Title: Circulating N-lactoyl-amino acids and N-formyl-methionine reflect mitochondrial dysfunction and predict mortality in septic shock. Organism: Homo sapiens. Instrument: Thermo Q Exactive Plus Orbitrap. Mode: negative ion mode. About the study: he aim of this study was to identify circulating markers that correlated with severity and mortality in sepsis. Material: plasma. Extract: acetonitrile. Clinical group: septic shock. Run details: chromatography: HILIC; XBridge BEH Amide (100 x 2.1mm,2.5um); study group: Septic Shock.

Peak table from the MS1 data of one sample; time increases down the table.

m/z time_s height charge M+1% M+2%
311.223 96 2.3e5 - - -
242.184 96 1.8e5 - - -
128.035 96 1.7e5 - - -
274.981 96 1.5e5 - - -
201.113 96 1.4e5 - - -
207.103 96 1.4e5 - - -
120.046 96 1.3e5 - - -
210.077 96 1.2e5 - - -
260.054 96 1.1e5 - - -
265.075 96 1.0e5 - - -
145.041 96 9.6e4 - - -
154.051 96 9.6e4 - - -
86.956 96 8.9e4 - - -
132.868 96 7.1e4 - - -
134.061 96 7.0e4 - - -
115.004 96 6.8e4 - - -
411.203 98 1.6e6 - - -
759.567 98 6.6e5 1 43 -
761.582 98 5.7e5 - - -
402.117 98 5.5e5 - - -
498.290 98 2.9e5 - - -
149.024 98 2.8e5 - - -
195.066 98 2.7e5 - - -
209.119 98 2.7e5 - - -
398.059 98 2.5e5 - - -
413.182 98 2.0e5 - - -
208.976 98 1.9e5 - - -
787.598 98 1.9e5 - - -
116.035 98 7.8e4 - - -
423.240 99 1.1e6 1 24 -
314.097 99 1.0e6 1 18 -
138.056 99 8.0e5 - - -
447.180 99 4.6e5 - - -
204.981 99 2.5e5 - - -
406.224 99 2.4e5 - - -
205.036 99 2.1e5 - - -
318.083 99 2.1e5 - - -
493.282 99 1.8e5 - - -
303.072 99 1.5e5 - - -
250.012 99 1.1e5 - - -
125.036 99 1.1e5 - - -
363.218 99 8.9e4 - - -
166.051 100 1.6e6 1 9 -
335.050 100 1.4e6 1 13 -
157.051 100 7.6e5 - - -
376.102 100 5.1e5 1 17 -
266.086 100 5.1e5 - - -
331.997 100 5.1e5 - - -
222.114 100 4.4e5 - - -
211.059 100 3.0e5 - - -
263.129 100 2.6e5 - - -
85.030 100 2.3e5 - - -
160.025 100 1.9e5 - - -
163.025 100 1.6e5 - - -
127.015 100 1.4e5 - - -
178.051 100 1.3e5 - - -
188.898 100 1.2e5 - - -
183.030 100 1.1e5 - - -
122.061 100 9.3e4 - - -
229.072 100 8.9e4 - - -
141.092 101 1.6e6 - - -
202.088 101 3.4e5 - - -
113.036 101 2.7e5 - - -
283.109 101 2.5e5 - - -
390.077 101 2.3e5 - - -
626.347 101 2.3e5 - - -
335.099 101 2.2e5 - - -
251.016 101 1.5e5 - - -
167.932 101 1.2e5 - - -
424.199 101 9.0e4 - - -
397.187 101 8.9e4 - - -
602.347 102 1.4e6 1 31 -
563.347 102 6.5e5 - - -
129.051 102 4.9e5 - - -
565.363 102 4.8e5 1 32 -
604.362 102 2.4e5 - - -
585.331 102 2.3e5 - - -
568.363 102 1.7e5 - - -
110.976 102 1.4e5 - - -
179.020 102 6.8e4 - - -
579.152 103 1.5e6 1 27 4
249.008 103 1.2e6 - - -
375.114 103 8.7e5 1 17 -
561.331 103 6.7e5 1 32 -
439.068 103 1.7e5 - - -
190.977 103 1.6e5 - - -
449.255 103 1.4e5 - - -
526.295 103 1.4e5 - - -
646.220 103 1.3e5 - - -
510.254 103 1.3e5 - - -
346.166 103 1.1e5 - - -
190.033 103 9.8e4 - - -
581.321 103 8.6e4 - - -
500.279 105 7.6e5 1 29 -
524.279 105 6.8e5 1 32 -
480.309 105 5.3e5 1 26 -
138.056 105 5.0e5 - - -
247.003 105 4.5e5 - - -
557.321 105 3.4e5 - - -
556.326 105 2.2e5 - - -
